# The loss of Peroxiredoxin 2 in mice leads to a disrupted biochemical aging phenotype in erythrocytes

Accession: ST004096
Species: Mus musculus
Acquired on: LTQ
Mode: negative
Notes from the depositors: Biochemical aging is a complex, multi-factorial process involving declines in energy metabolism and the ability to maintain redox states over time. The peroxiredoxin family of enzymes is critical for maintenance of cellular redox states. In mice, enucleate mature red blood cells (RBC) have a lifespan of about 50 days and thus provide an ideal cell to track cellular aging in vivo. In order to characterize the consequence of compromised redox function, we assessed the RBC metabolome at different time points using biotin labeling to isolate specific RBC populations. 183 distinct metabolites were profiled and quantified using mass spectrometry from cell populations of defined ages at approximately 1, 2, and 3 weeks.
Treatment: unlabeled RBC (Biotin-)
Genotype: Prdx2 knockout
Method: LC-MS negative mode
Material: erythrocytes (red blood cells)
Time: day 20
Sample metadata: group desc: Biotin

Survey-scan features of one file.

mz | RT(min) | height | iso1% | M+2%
328.6 | 7.20 | 1.2e3 | - | -
314.3 | 7.20 | 1.2e3 | - | -
315.8 | 7.21 | 1.1e3 | - | -
294.7 | 7.23 | 1.2e3 | - | -
272.7 | 7.24 | 1.4e3 | - | -
293.2 | 7.25 | 1.1e3 | - | -
296.8 | 7.26 | 1.1e3 | - | -
334.8 | 7.27 | 1.1e3 | - | -
273.1 | 7.29 | 1.3e3 | - | -
295.1 | 7.30 | 1.2e3 | - | -
274.3 | 7.31 | 1.3e3 | - | -
303.2 | 7.31 | 1.1e3 | - | -
299.3 | 7.35 | 1.2e3 | - | -
244.3 | 7.37 | 2.0e3 | - | -
309.2 | 7.39 | 1.1e3 | - | -
333.5 | 7.40 | 1.1e3 | - | -
222.2 | 7.41 | 1.6e3 | - | -
363.5 | 7.42 | 1.5e3 | - | -
315.7 | 7.44 | 1.6e3 | - | -
298.3 | 7.47 | 1.4e3 | - | -
